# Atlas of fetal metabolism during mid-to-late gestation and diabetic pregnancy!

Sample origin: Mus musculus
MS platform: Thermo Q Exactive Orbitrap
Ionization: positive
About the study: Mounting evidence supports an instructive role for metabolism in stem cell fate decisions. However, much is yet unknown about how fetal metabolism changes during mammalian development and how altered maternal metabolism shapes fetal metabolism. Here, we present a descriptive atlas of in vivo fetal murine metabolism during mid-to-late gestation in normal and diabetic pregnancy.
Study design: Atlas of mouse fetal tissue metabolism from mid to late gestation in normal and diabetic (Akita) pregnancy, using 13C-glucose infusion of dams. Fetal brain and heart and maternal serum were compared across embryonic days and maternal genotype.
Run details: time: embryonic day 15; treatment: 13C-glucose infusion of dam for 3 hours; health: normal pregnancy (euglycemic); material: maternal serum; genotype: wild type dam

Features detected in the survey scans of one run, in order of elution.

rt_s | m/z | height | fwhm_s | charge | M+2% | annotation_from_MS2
582 | 293.041 | 7.2e6 | 33 | 1 | - |
582 | 292.968 | 4.1e6 | 30 | - | - |
582 | 293.156 | 3.9e6 | 21 | - | - |
582 | 293.058 | 2.1e6 | 24 | - | - |
582 | 471.005 | 5.5e5 | 46 | - | - |
582 | 722.066 | 3.6e5 | 24 | - | - |
585 | 293.037 | 2.3e6 | 40 | - | - |
585 | 293.133 | 1.9e6 | 27 | - | - |
588 | 293.118 | 3.0e6 | 21 | - | - |
590 | 293.114 | 6.5e6 | 36 | 1 | - |
590 | 293.123 | 2.0e6 | 21 | - | - |
590 | 102.053 | 4.0e5 | 33 | - | - |
593 | 203.150 | 2.0e6 | 28 | 1 | - | C8H19N4O2+
603 | 293.146 | 1.1e6 | 16 | - | - |
606 | 315.079 | 1.3e7 | 59 | 1 | 2 | EDTA, C10H16N2O8 [M+Na]+
609 | 504.184 | 4.0e5 | 53 | - | - |
632 | 189.159 | 1.3e6 | 22 | 1 | - | C9H21N2O2+
638 | 293.156 | 3.4e5 | 22 | - | - |
641 | 210.060 | 1.9e6 | 18 | - | - |
641 | 215.016 | 9.2e5 | 25 | - | - |
641 | 133.097 | 6.1e5 | 9 | - | - |
641 | 211.064 | 5.5e5 | 18 | - | - |
647 | 191.139 | 5.8e5 | 25 | 1 | - |
653 | 133.097 | 4.0e6 | 22 | 1 | 3 |
653 | 116.071 | 9.0e5 | 22 | 1 | 2 | C5H9NO2 [M+H]+
657 | 425.186 | 3.8e5 | 32 | 1 | 7 |
666 | 331.053 | 5.8e5 | 108 | - | - |
676 | 161.128 | 3.6e6 | 23 | 1 | - | N-Methyllysine, C7H16N2O2 [M+H]+
703 | 137.071 | 7.2e5 | 21 | 1 | - |
714 | 147.064 | 6.0e5 | 20 | 1 | - |
717 | 147.112 | 6.4e7 | 24 | 1 | - |
717 | 130.086 | 4.2e6 | 20 | 1 | 1 | C6H12NO2+
717 | 293.217 | 3.0e6 | 20 | 1 | 1 |
717 | 169.094 | 2.5e6 | 34 | - | - |
717 | 358.199 | 1.5e6 | 24 | 1 | 4 |
717 | 315.199 | 5.9e5 | 24 | 1 | - |
717 | 148.110 | 5.0e5 | 24 | 1 | - |
717 | 191.102 | 3.8e5 | 24 | 1 | - | C7H15N2O4+
717 | 191.076 | 3.8e5 | 57 | 1 | - |
721 | 147.161 | 5.2e5 | 20 | 1 | - |
721 | 147.066 | 5.1e5 | 17 | 1 | - |
734 | 175.118 | 1.5e7 | 10 | - | - |
741 | 175.143 | 3.4e5 | 37 | - | - |
744 | 175.118 | 4.0e7 | 23 | 1 | 1 |
744 | 176.116 | 5.3e5 | 30 | 1 | - |
744 | 386.205 | 3.7e5 | 23 | 1 | 4 |
748 | 197.100 | 5.6e5 | 30 | 1 | - | Arginine, C6H14N4O2 [M+Na]+
748 | 175.058 | 3.6e5 | 27 | 1 | - |
771 | 189.134 | 5.6e6 | 27 | 1 | - | Homoarginine, C7H16N4O2 [M+H]+
862 | 175.119 | 2.0e6 | 52 | - | - | Arginine, C6H14N4O2 [M+H]+
925 | 234.076 | 3.8e5 | 248 | 1 | 5 | C7H17NNaO4S+
980 | 800.809 | 5.8e5 | 20 | 1 | 6 |
980 | 128.937 | 5.1e5 | 23 | - | - |
980 | 128.993 | 4.8e5 | 20 | - | - |
980 | 884.792 | 3.7e5 | 20 | 1 | - |
980 | 128.915 | 3.6e5 | 20 | - | - |
983 | 128.953 | 4.8e7 | 26 | 1 | 1 |
983 | 168.945 | 2.6e7 | 23 | 1 | 1 |
983 | 234.917 | 1.3e7 | 20 | 1 | 1 |
983 | 296.917 | 8.3e6 | 20 | 1 | 2 |
983 | 274.909 | 7.0e6 | 20 | 1 | 2 |
983 | 318.899 | 5.8e6 | 20 | 1 | 2 |
983 | 380.899 | 4.1e6 | 20 | 1 | 2 |
983 | 274.935 | 3.6e6 | 20 | 1 | 2 |
983 | 526.881 | 3.0e6 | 20 | 1 | 4 |
983 | 358.917 | 2.9e6 | 20 | 1 | 3 |
983 | 212.935 | 2.8e6 | 20 | 1 | 1 |
983 | 340.881 | 2.6e6 | 20 | 1 | 2 |
983 | 106.972 | 2.2e6 | 26 | - | - |
983 | 402.881 | 2.0e6 | 20 | 1 | 2 |
983 | 464.881 | 1.8e6 | 20 | 1 | 4 |
983 | 252.927 | 1.7e6 | 20 | 1 | - |
983 | 548.863 | 1.5e6 | 20 | 1 | 4 |
983 | 486.863 | 1.3e6 | 20 | 1 | 3 |
983 | 632.845 | 1.1e6 | 17 | 1 | 4 |
983 | 380.873 | 1.1e6 | 20 | 1 | - |
983 | 610.863 | 1.1e6 | 17 | 1 | 4 |
983 | 442.899 | 1.0e6 | 20 | 1 | 5 |
983 | 424.863 | 1.0e6 | 20 | - | - |
983 | 716.827 | 8.6e5 | 17 | 1 | 4 |
983 | 694.845 | 7.6e5 | 17 | 1 | 5 |
983 | 570.845 | 6.9e5 | 17 | 1 | - |
983 | 446.845 | 6.6e5 | 17 | - | - |
983 | 654.827 | 5.5e5 | 17 | 1 | - |
983 | 208.938 | 4.8e5 | 20 | - | - |
983 | 778.827 | 4.3e5 | 17 | 1 | - |
983 | 508.845 | 3.6e5 | 17 | - | - |
986 | 128.992 | 4.7e5 | 13 | - | - |
989 | 542.855 | 1.1e6 | 16 | 1 | 8 |
989 | 356.855 | 8.0e5 | 16 | - | - |
989 | 480.855 | 5.8e5 | 16 | - | - |
989 | 564.837 | 5.6e5 | 16 | - | - |
989 | 418.855 | 5.1e5 | 16 | - | - |
989 | 648.819 | 4.3e5 | 13 | - | - |
989 | 396.847 | 3.9e5 | 16 | - | - |
989 | 626.837 | 3.9e5 | 16 | - | - |
989 | 502.837 | 3.7e5 | 16 | - | - |
993 | 184.920 | 1.0e7 | 19 | 1 | 6 |
993 | 250.891 | 5.3e6 | 19 | 1 | 6 |
993 | 312.891 | 2.9e6 | 19 | 1 | 6 |
993 | 290.883 | 2.3e6 | 16 | 1 | 7 |
993 | 334.873 | 1.9e6 | 16 | 1 | 7 |
993 | 228.909 | 1.8e6 | 19 | 1 | 7 |
993 | 396.873 | 1.5e6 | 16 | 1 | 6 |
993 | 290.909 | 1.0e6 | 19 | 1 | 8 |
993 | 374.891 | 9.2e5 | 19 | 1 | 6 |
993 | 268.901 | 6.9e5 | 19 | - | - |
993 | 458.873 | 5.1e5 | 16 | - | - |
993 | 580.811 | 4.1e5 | 16 | - | - |
996 | 144.927 | 3.0e7 | 23 | 1 | 7 |
996 | 306.857 | 1.5e6 | 16 | - | - |
996 | 350.847 | 1.2e6 | 16 | - | - |
996 | 412.847 | 9.9e5 | 16 | - | - |
996 | 558.829 | 9.0e5 | 13 | 1 | 15 |
996 | 372.829 | 5.2e5 | 13 | - | - |
996 | 474.847 | 4.5e5 | 16 | - | - |
996 | 496.829 | 3.7e5 | 13 | - | - |
996 | 434.829 | 3.4e5 | 13 | - | - |
999 | 266.865 | 3.9e6 | 19 | 1 | 14 |
999 | 328.865 | 2.1e6 | 19 | 1 | 13 |
999 | 244.883 | 1.6e6 | 23 | - | - |
999 | 306.883 | 1.1e6 | 26 | - | - |
999 | 574.803 | 8.1e5 | 16 | 1 | 23 |
999 | 390.865 | 5.6e5 | 19 | - | - |
999 | 96.928 | 5.1e5 | 10 | - | - |
999 | 490.821 | 4.5e5 | 19 | - | - |
999 | 612.759 | 3.7e5 | 19 | 1 | 32 |
999 | 596.785 | 3.5e5 | 16 | - | - |
999 | 284.875 | 3.3e5 | 19 | - | - |
999 | 388.802 | 3.3e5 | 16 | - | - |
1002 | 200.893 | 7.3e6 | 26 | 1 | 15 |
1002 | 94.930 | 5.6e6 | 13 | - | - |
1002 | 282.839 | 3.2e6 | 26 | 1 | 21 |
1002 | 344.839 | 1.9e6 | 26 | 1 | 20 |
1002 | 122.945 | 1.1e6 | 36 | - | - |
1002 | 428.821 | 9.0e5 | 19 | 1 | 21 |
1002 | 366.821 | 9.0e5 | 23 | 1 | 19 |
1002 | 322.831 | 8.8e5 | 23 | - | - |
1002 | 590.777 | 7.6e5 | 20 | 1 | 32 |
1002 | 406.839 | 5.6e5 | 26 | - | - |
1005 | 160.901 | 2.6e7 | 33 | 1 | 15 |
1005 | 216.867 | 3.7e6 | 26 | 1 | 23 |
1005 | 78.956 | 3.6e6 | 26 | - | - |
1005 | 260.857 | 2.6e6 | 26 | 1 | 21 |
1005 | 322.857 | 1.3e6 | 26 | 1 | 21 |
1005 | 360.813 | 1.3e6 | 23 | 1 | 29 |
1005 | 444.795 | 8.0e5 | 23 | 1 | 29 |
1005 | 382.795 | 6.6e5 | 23 | - | - |
1005 | 606.751 | 5.5e5 | 23 | 1 | 41 |
1005 | 338.805 | 4.9e5 | 23 | - | - |
1005 | 506.795 | 4.7e5 | 23 | 1 | 28 |
1009 | 176.875 | 1.4e7 | 17 | 1 | 23 |
1009 | 298.812 | 2.0e6 | 23 | 1 | 28 |
1009 | 138.919 | 1.5e6 | 29 | - | - |
1009 | 276.831 | 1.2e6 | 23 | - | - |
1009 | 96.928 | 9.4e5 | 23 | - | - |
1009 | 338.831 | 7.3e5 | 23 | - | - |
1009 | 232.841 | 6.3e5 | 23 | - | - |
1009 | 422.813 | 5.2e5 | 26 | - | - |
1009 | 376.787 | 4.8e5 | 20 | - | - |
1009 | 460.769 | 4.8e5 | 20 | - | - |
1009 | 314.786 | 3.8e5 | 23 | - | - |
1009 | 238.875 | 3.7e5 | 23 | - | - |
1009 | 278.829 | 3.5e5 | 23 | - | - |
1009 | 522.769 | 3.3e5 | 20 | - | - |
1016 | 250.050 | 7.9e5 | 84 | - | - | C7H17KNO4S+
1022 | 78.956 | 3.7e6 | 43 | - | - |
1363 | 234.076 | 5.1e5 | 84 | 1 | 8 |
1363 | 276.195 | 3.7e5 | 63 | 1 | - | C17H26NO2+
1377 | 202.180 | 3.7e5 | 78 | 1 | - | C11H24NO2+
1628 | 171.112 | 9.8e5 | 214 | - | - | C8H15N2O2+
